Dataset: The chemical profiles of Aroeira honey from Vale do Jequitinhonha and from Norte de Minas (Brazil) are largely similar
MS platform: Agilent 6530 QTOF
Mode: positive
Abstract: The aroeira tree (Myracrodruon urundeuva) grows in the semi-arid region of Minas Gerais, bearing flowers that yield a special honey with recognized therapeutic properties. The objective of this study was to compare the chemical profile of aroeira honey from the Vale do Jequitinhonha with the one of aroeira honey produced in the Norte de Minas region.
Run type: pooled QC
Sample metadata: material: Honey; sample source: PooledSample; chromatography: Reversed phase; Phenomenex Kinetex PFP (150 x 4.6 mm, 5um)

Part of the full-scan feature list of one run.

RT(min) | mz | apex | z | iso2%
1.17 | 134.893 | 3.6e3 | - | -
1.17 | 252.827 | 2.2e3 | - | -
1.17 | 105.936 | 1.5e3 | - | -
1.17 | 132.903 | 1.1e3 | - | -
1.17 | 150.913 | 1.0e3 | - | -
1.18 | 184.885 | 1.1e3 | - | -
1.19 | 441.800 | 1.2e3 | - | -
1.20 | 331.322 | 1.1e3 | - | -
1.21 | 331.317 | 1.3e3 | - | -
1.23 | 167.034 | 2.3e3 | - | -
1.23 | 232.131 | 1.8e3 | - | -
1.23 | 371.316 | 1.7e3 | - | -
1.23 | 133.064 | 1.1e3 | - | -
1.24 | 105.034 | 1.5e3 | - | -
1.24 | 144.102 | 1.0e3 | - | -
1.25 | 129.054 | 1.6e3 | - | -
1.26 | 203.053 | 3.1e3 | - | -
1.26 | 149.061 | 1.6e3 | - | -
1.27 | 126.952 | 1.1e3 | - | -
1.28 | 381.145 | 3.5e3 | 1 | -
1.30 | 119.086 | 1.1e3 | - | -
1.32 | 114.066 | 1.0e3 | - | -
1.32 | 279.160 | 2.4e3 | - | -
1.33 | 125.928 | 2.2e3 | - | -
1.33 | 142.906 | 1.0e3 | - | -
1.34 | 122.097 | 3.5e3 | - | -
1.34 | 109.943 | 1.8e3 | - | -
1.35 | 122.967 | 1.6e3 | - | -
1.35 | 105.035 | 1.4e3 | - | -
1.35 | 107.085 | 1.2e3 | - | -
1.35 | 113.060 | 1.2e3 | - | -
1.36 | 392.288 | 1.6e3 | - | -
1.37 | 329.174 | 1.4e3 | - | -
1.37 | 255.269 | 1.1e3 | - | -
1.38 | 240.943 | 2.2e3 | - | -
1.38 | 110.071 | 2.1e3 | - | -
1.39 | 127.039 | 1.9e3 | - | -
1.40 | 152.979 | 1.7e3 | - | -
1.40 | 109.101 | 1.6e3 | - | -
1.40 | 331.320 | 1.1e3 | - | -
